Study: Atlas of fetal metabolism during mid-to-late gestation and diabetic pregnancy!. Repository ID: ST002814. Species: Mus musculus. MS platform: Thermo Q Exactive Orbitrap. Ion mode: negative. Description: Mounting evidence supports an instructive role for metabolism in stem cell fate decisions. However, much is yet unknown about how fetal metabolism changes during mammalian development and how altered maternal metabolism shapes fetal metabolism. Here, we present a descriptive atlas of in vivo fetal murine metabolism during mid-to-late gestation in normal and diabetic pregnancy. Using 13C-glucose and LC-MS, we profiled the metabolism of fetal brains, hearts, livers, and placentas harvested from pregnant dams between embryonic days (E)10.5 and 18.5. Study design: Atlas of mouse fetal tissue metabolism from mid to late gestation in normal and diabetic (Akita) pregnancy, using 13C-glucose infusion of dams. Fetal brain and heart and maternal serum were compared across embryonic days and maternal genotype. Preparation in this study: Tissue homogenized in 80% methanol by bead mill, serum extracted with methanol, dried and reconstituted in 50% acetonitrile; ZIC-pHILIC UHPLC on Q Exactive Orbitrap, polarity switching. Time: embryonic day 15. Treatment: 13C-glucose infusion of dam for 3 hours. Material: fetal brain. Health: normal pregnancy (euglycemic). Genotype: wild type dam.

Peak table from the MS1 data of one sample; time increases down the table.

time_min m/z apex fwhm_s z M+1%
0.44 167.0520 1.9e4 17 - -
0.55 166.0643 1.8e4 20 - -
0.72 182.9301 4.2e4 64 - -
0.78 182.9812 2.5e4 48 - -
0.78 103.9185 1.8e4 44 - -
0.78 166.0644 1.7e4 38 - -
0.84 166.0455 2.3e4 68 - -
0.89 182.9831 1.4e4 41 - -
0.95 182.9557 9.4e4 34 - -
0.95 106.9421 3.1e4 48 - -
0.95 166.0747 2.9e4 34 - -
0.95 106.0394 1.5e4 38 - -
1.06 166.0470 1.9e4 58 - -
1.18 182.8986 9.7e4 26 - -
1.18 165.9972 2.6e4 17 - -
1.29 184.9308 3.5e4 49 - -
1.29 166.0283 3.2e4 38 - -
1.35 182.9342 1.2e5 58 - -
1.35 184.9518 3.0e4 57 - -
1.35 167.0522 2.0e4 20 - -
1.39 832.5101 2.2e5 15 1 47
1.39 806.4943 2.1e5 12 1 59
1.39 773.5331 1.6e5 30 1 79
1.39 865.4992 1.5e5 12 - -
1.39 760.5115 1.4e5 21 - -
1.39 808.5087 1.3e5 18 - -
1.39 786.5278 1.2e5 15 - -
1.39 732.4793 9.3e4 18 - -
1.39 782.4952 8.7e4 18 - -
1.39 819.5149 8.0e4 15 - -
1.39 758.4951 7.8e4 12 - -
1.39 908.5388 6.8e4 18 - -
1.39 637.3038 6.7e4 21 - -
1.39 92.7267 6.5e4 12 - -
1.44 788.5140 2.2e5 30 1 69
1.44 722.5107 2.1e5 30 1 42
1.44 772.5250 2.0e5 24 - -
1.44 547.2454 1.4e5 21 - -
1.44 313.0774 1.3e5 21 - -
1.44 182.9368 1.2e5 39 - -
1.44 716.5200 8.1e4 24 - -
1.44 367.3564 7.6e4 21 - -
1.44 428.2065 7.3e4 15 - -
1.44 736.4887 6.9e4 30 - -
1.44 890.5526 6.3e4 33 - -
1.44 742.5356 4.4e4 42 - -
1.49 894.5820 2.3e5 30 1 49
1.49 283.2124 2.2e5 24 - -
1.49 814.5197 2.2e5 30 1 52
1.49 265.1470 2.2e5 21 - -
1.49 484.9957 2.1e5 27 - -
1.49 864.5359 1.9e5 30 1 60
1.49 469.2466 1.8e5 18 - -
1.49 121.3208 1.7e5 21 - -
1.49 91.1756 1.6e5 15 - -
1.49 486.1701 1.4e5 12 - -
1.49 283.3875 1.2e5 21 - -
1.49 329.2478 1.1e5 24 - -
1.49 714.5055 1.0e5 21 1 44
1.49 297.2786 8.5e4 21 - -
1.49 295.1225 7.5e4 18 - -
1.49 343.1569 7.5e4 15 - -
1.49 681.2936 7.2e4 12 - -
1.49 546.9384 6.9e4 21 - -
1.49 267.2317 6.8e4 18 - -
1.49 136.8212 6.1e4 12 - -
1.49 421.2245 6.0e4 21 - -
1.49 307.2632 5.9e4 24 - -
1.49 326.1458 5.4e4 21 - -
1.49 91.0624 3.5e4 21 - -
1.54 321.1724 2.3e5 21 - -
1.54 299.2578 2.2e5 18 - -
1.54 298.2374 1.8e5 24 - -
1.54 267.0913 1.7e5 18 - -
1.54 326.2686 1.6e5 24 - -
1.54 384.3105 1.4e5 30 - -
1.54 305.2469 1.4e5 21 - -
1.54 90.9518 1.1e5 27 - -
1.54 368.2611 1.0e5 27 - -
1.54 798.5571 9.0e4 33 - -
1.54 799.5591 8.7e4 24 1 65
1.54 88.0596 8.4e4 33 - -
1.54 309.2979 7.8e4 24 - -
1.54 341.1779 7.6e4 12 - -
1.54 70.8158 7.3e4 24 - -
1.54 359.1437 7.1e4 18 - -
1.54 277.2162 6.9e4 18 - -
1.54 362.2356 6.6e4 27 - -
1.54 511.1475 6.4e4 15 - -
1.54 838.5203 6.2e4 33 - -
1.54 854.5870 5.9e4 36 - -
1.54 91.2422 5.2e4 27 - -
1.54 88.1711 5.0e4 30 - -
1.54 183.0097 4.3e4 21 - -
1.54 96.5092 3.7e4 15 - -
1.59 271.2269 2.3e5 21 - -
1.59 308.2945 2.2e5 27 - -
1.59 269.1385 2.0e5 18 - -
1.59 255.3381 1.7e5 21 - -
1.59 283.1358 1.7e5 21 - -
1.59 401.2888 1.4e5 21 - -
1.59 896.5958 1.1e5 36 1 46
1.59 88.1726 1.1e5 33 - -
1.59 400.3049 1.1e5 24 - -
1.59 270.2064 1.1e5 21 - -
1.59 241.1796 1.0e5 15 - -
1.59 336.3258 9.3e4 27 - -
1.59 293.1760 9.2e4 39 - -
1.59 239.2004 9.1e4 12 - -
1.59 356.2792 9.0e4 21 - -
1.59 342.2460 8.0e4 27 - -
1.59 259.2451 7.9e4 21 - -
1.59 310.3104 7.7e4 24 - -
1.59 776.5441 7.7e4 33 - -
1.59 225.1848 7.6e4 21 - -
1.59 804.5728 7.5e4 33 - -
1.59 197.1530 7.1e4 15 - -
1.59 555.2701 6.6e4 24 - -
1.59 311.2215 6.0e4 27 - -
1.59 373.2580 5.9e4 12 - -
1.59 778.5560 5.7e4 30 - -
1.59 806.5875 5.6e4 39 - -
1.59 91.0633 5.5e4 24 - -
1.59 778.5223 5.2e4 18 - -
1.59 898.6088 5.2e4 27 - -
1.59 291.1234 4.8e4 27 - -
1.59 371.2787 4.8e4 15 - -
1.59 85.1702 4.5e4 21 - -
1.59 249.1846 4.4e4 12 - -
1.64 226.2162 2.3e5 21 - -
1.64 255.2430 2.1e5 30 - -
1.64 412.1876 1.7e5 21 - -
1.64 227.2944 1.4e5 15 - -
1.64 182.8965 1.2e5 45 - -
1.64 70.0659 1.1e5 24 - -
1.64 340.2478 1.0e5 21 - -
1.64 241.0710 9.7e4 18 - -
1.64 485.5734 9.3e4 30 - -
1.64 619.2863 7.1e4 18 - -
1.64 528.3068 7.1e4 12 - -
1.64 91.2873 7.0e4 36 - -
1.64 801.5714 6.8e4 33 - -
1.64 255.2027 6.4e4 27 - -
1.64 522.2808 6.0e4 21 - -
1.64 183.1374 5.1e4 12 - -
1.64 341.2685 4.9e4 24 - -
1.64 84.9464 4.6e4 30 - -
1.64 301.2007 4.2e4 12 - -
1.69 280.2086 1.9e5 21 - -
1.69 385.1642 1.7e5 18 - -
1.69 265.1069 1.7e5 24 - -
1.69 524.2969 1.5e5 27 - -
1.69 599.3179 1.5e5 27 - -
1.69 280.3915 1.4e5 18 - -
1.69 401.1585 1.4e5 21 - -
1.69 280.2840 1.3e5 24 - -
1.69 294.2423 1.1e5 18 - -
1.69 308.2220 8.6e4 21 - -
1.69 253.1435 7.4e4 18 - -
1.69 169.1217 7.3e4 21 - -
1.69 276.2323 7.2e4 21 - -
1.69 199.1328 6.4e4 31 - -
1.69 763.5578 6.2e4 33 - -
1.69 280.2887 6.1e4 24 - -
1.69 213.1482 5.7e4 15 - -
1.69 483.2730 5.4e4 21 - -
1.69 255.1765 5.2e4 21 - -
1.69 597.3016 4.7e4 18 - -
1.74 478.2914 1.9e5 24 1 36
1.74 310.2376 1.9e5 27 1 19
1.74 436.2812 1.9e5 21 1 22
1.74 155.1060 1.7e5 24 - -
1.74 211.1325 9.5e4 21 - -
1.74 720.8934 8.7e4 24 2 74
1.74 604.3227 8.5e4 21 - -
1.74 464.3128 7.9e4 24 - -
1.74 460.3260 7.7e4 15 - -
1.74 198.1849 7.3e4 15 - -
1.74 270.1158 6.9e4 15 - -
1.74 849.5999 5.6e4 42 - -
1.74 187.1324 5.4e4 21 - -
1.74 227.2462 4.9e4 18 - -
1.74 450.2605 4.5e4 15 - -
1.74 223.0271 4.2e4 30 - -
1.74 415.1382 3.6e4 18 - -
1.74 182.9292 3.3e4 46 - -
1.79 242.1749 2.2e5 12 - -
1.79 554.3066 1.5e5 21 1 34
1.79 409.2342 1.4e5 21 - -
1.79 141.0904 1.3e5 18 - -
1.79 580.3231 1.3e5 18 - -
1.79 280.2933 7.1e4 27 - -
1.79 185.1167 6.8e4 27 - -
1.79 326.2324 6.4e4 18 - -
1.79 465.1424 6.4e4 15 - -
1.79 361.2006 5.6e4 12 - -
1.79 341.2793 5.2e4 18 - -
1.79 85.1704 3.6e4 18 - -
1.84 528.2905 1.2e5 18 - -
1.84 170.1170 1.2e5 34 - -
